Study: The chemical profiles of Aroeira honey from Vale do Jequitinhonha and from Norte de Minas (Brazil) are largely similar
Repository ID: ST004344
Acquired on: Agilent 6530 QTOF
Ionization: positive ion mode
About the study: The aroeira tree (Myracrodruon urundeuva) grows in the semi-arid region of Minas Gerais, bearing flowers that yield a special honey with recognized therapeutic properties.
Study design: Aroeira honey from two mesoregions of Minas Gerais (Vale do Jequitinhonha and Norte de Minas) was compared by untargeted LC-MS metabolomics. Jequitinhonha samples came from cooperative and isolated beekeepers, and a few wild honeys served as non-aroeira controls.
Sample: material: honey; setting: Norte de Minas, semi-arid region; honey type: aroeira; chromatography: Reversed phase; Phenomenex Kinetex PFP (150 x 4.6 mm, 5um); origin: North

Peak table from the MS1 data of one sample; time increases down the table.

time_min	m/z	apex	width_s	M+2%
10.57	133.927	2.1e3	3	-
10.57	303.140	1.7e3	4	-
10.57	311.105	1.4e3	6	-
10.57	111.043	1.4e3	38	-
10.57	222.146	1.1e3	6	-
10.58	369.145	1.8e3	7	-
10.58	201.121	1.5e3	22	-
10.58	289.156	1.1e3	12	-
10.59	347.122	2.9e3	11	-
10.59	217.105	2.1e3	5	-
10.59	307.115	1.5e3	6	-
10.59	438.236	1.4e3	7	-
10.59	449.791	1.3e3	31	-
10.59	141.957	1.3e3	51	-
10.59	155.070	1.2e3	5	-
10.59	107.049	1.1e3	8	-
10.59	351.138	1.1e3	9	-
10.59	148.075	1.1e3	7	-
10.60	267.114	2.7e3	4	-
10.60	281.092	2.6e3	4	-
10.60	348.124	1.1e3	12	-
10.61	165.053	3.1e3	9	-
10.61	170.995	1.3e3	2	-
10.61	165.089	1.2e3	6	-
10.61	271.087	1.1e3	8	-
10.61	159.084	1.1e3	19	-
10.62	235.043	3.9e3	3	-
10.62	173.080	2.5e3	7	-
10.62	225.013	1.6e3	4	-
10.62	194.081	1.3e3	3	-
10.63	371.079	2.9e3	3	-
10.63	167.067	2.8e3	5	-
10.63	133.100	1.7e3	7	-
10.63	329.172	1.7e3	5	-
10.63	210.124	1.7e3	8	-
10.63	261.121	1.5e3	17	-
10.63	256.967	1.3e3	5	-
10.63	266.992	1.3e3	4	-
10.63	193.120	1.2e3	4	-
10.64	407.056	3.4e3	3	-
10.64	186.043	3.1e3	3	-
10.64	379.105	2.2e3	2	-
10.64	417.084	1.8e3	3	-
10.64	135.077	1.8e3	4	-
10.64	177.019	1.6e3	4	-
10.64	391.078	1.6e3	4	-
10.64	340.164	1.4e3	3	-
10.64	111.089	1.4e3	8	-
10.64	401.105	1.3e3	8	-
10.64	409.055	1.2e3	2	-
10.64	460.271	1.2e3	6	-
10.64	240.993	1.5e3	4	-
10.64	460.277	1.4e3	5	-
10.64	317.118	1.4e3	6	-
10.64	239.123	1.1e3	6	-
10.65	150.025	5.0e3	5	-
10.65	297.239	3.2e3	12	-
10.65	517.223	2.8e3	6	-
10.65	371.125	2.7e3	3	-
10.65	329.169	2.6e3	13	-
10.65	389.162	1.2e3	4	-
10.65	427.104	1.1e3	7	-
10.65	325.270	1.1e3	10	-
10.66	121.028	2.8e3	12	-
10.66	240.939	2.6e3	96	-
10.66	120.079	2.5e3	7	-
10.66	245.079	1.7e3	13	-
10.66	273.182	1.2e3	5	-
10.66	331.106	1.1e3	4	-
10.67	356.174	2.1e3	11	-
10.67	306.179	2.0e3	5	-
10.67	303.174	1.2e3	7	-
10.68	118.915	2.0e3	28	-
10.68	151.110	1.4e3	19	-
10.68	165.091	1.2e3	5	-
10.68	309.123	1.2e3	5	-
10.68	327.144	1.1e3	9	-
10.69	210.120	2.0e3	6	-
10.69	943.989	1.5e3	6	-
10.69	345.148	1.4e3	4	-
10.69	271.086	1.3e3	4	-
10.69	407.130	1.2e3	6	-
10.69	327.137	1.1e3	5	-
10.69	365.110	1.3e3	15	-
10.69	313.153	1.2e3	7	-
10.70	151.073	4.9e3	5	-
10.70	135.042	4.2e3	7	-
10.70	455.179	4.0e3	6	-
10.70	263.088	2.5e3	4	-
10.70	421.151	2.4e3	5	-
10.70	123.080	2.1e3	5	-
10.70	379.099	1.7e3	4	-
10.70	110.069	1.5e3	35	-
10.70	547.196	1.4e3	7	-
10.70	121.100	1.3e3	11	-
10.71	223.003	5.1e3	5	-
10.71	219.059	4.9e3	4	-
10.71	265.054	3.7e3	5	-
10.71	179.069	2.9e3	7	-
10.71	135.079	2.6e3	6	-
10.71	179.142	2.6e3	43	-
10.71	324.133	2.4e3	6	-
10.71	118.040	2.3e3	4	-
10.71	119.047	2.2e3	5	-
10.71	109.010	2.1e3	3	-
10.71	351.132	1.7e3	5	-
10.71	564.360	1.5e3	4	-
10.71	286.976	1.5e3	3	-
10.71	100.931	1.4e3	21	-
10.71	409.122	1.2e3	3	-
10.71	513.178	1.2e3	4	-
10.71	211.026	1.2e3	7	-
10.71	449.792	1.1e3	5	-
10.71	393.110	1.1e3	5	-
10.72	161.058	3.4e3	5	-
10.72	383.122	3.3e3	5	-
10.72	453.081	2.6e3	4	-
10.72	220.096	2.6e3	4	-
10.72	134.069	2.5e3	4	-
10.72	627.174	2.0e3	2	-
10.72	250.999	1.7e3	4	-
10.72	333.001	1.6e3	5	-
10.72	547.331	1.6e3	4	-
10.72	447.072	1.4e3	3	-
10.72	107.048	1.4e3	8	-
10.72	292.983	1.3e3	3	-
10.72	120.053	1.3e3	4	-
10.72	190.046	1.3e3	5	-
10.72	221.041	1.2e3	3	-
10.72	339.137	1.2e3	12	-
10.72	384.190	1.1e3	5	-
10.72	394.297	1.0e3	7	-
10.73	118.919	1.5e3	3	-
10.73	108.055	1.4e3	4	-
10.73	345.188	1.2e3	4	-
10.73	103.052	1.2e3	7	-
10.73	174.090	1.2e3	3	-
10.73	415.090	1.1e3	4	-
10.73	349.177	1.0e3	6	-
10.74	105.068	3.7e3	11	-
10.74	453.085	2.3e3	5	-
10.74	316.158	1.0e3	4	-
10.75	315.135	4.7e3	6	-
10.75	199.062	1.3e3	5	-
10.75	105.033	1.2e3	7	-
10.75	216.121	1.0e3	13	-
10.75	371.165	2.8e3	11	-
10.75	176.070	2.7e3	5	-
10.75	189.063	2.0e3	6	-
10.75	303.141	1.4e3	7	-
10.75	477.819	1.1e3	12	-
10.76	118.064	4.1e3	6	-
10.76	176.068	3.4e3	4	-
10.76	148.074	1.7e3	5	-
10.76	214.017	1.4e3	3	-
10.76	419.315	1.0e3	9	-
10.77	118.063	4.3e3	6	-
10.77	285.123	2.1e3	18	-
10.77	223.093	1.7e3	4	-
10.77	260.021	1.4e3	4	-
10.77	393.100	1.1e3	4	-
10.78	158.058	4.4e3	5	-
10.78	373.181	2.4e3	12	-
10.78	280.096	1.6e3	5	-
10.78	211.129	1.4e3	5	-
10.78	366.143	1.3e3	7	-
10.78	126.966	1.2e3	20	-
10.79	371.124	2.2e3	7	-
10.79	399.145	1.5e3	16	-
10.80	353.152	1.9e3	17	-
10.80	249.137	1.8e3	7	-
10.80	346.124	1.1e3	9	-
10.80	261.117	1.9e3	11	-
10.80	287.117	1.1e3	4	-
10.80	162.108	1.0e3	10	-
10.81	335.100	2.8e3	13	-
10.81	170.995	1.4e3	12	-
10.81	348.126	1.1e3	5	-
10.82	145.073	2.9e3	11	-
10.82	109.027	1.6e3	10	-
10.82	353.301	1.6e3	61	-
10.82	196.096	1.1e3	4	-
10.83	150.089	4.5e3	4	-
10.83	137.095	1.8e3	21	-
10.83	308.088	1.6e3	5	-
10.83	151.075	1.6e3	5	-
10.83	260.087	1.2e3	6	-
10.83	188.068	1.2e3	3	-
10.84	111.079	3.5e3	5	-
10.84	177.125	2.5e3	6	-
10.84	307.084	2.4e3	5	-
10.84	365.104	2.1e3	6	-
10.84	121.097	1.8e3	7	-
10.84	515.153	1.4e3	13	-
10.84	327.141	1.3e3	7	-
10.84	187.111	1.3e3	5	-
10.85	135.115	2.3e3	5	-
10.85	163.110	2.2e3	5	-
10.85	139.072	1.6e3	7	-
10.85	271.109	1.6e3	8	-
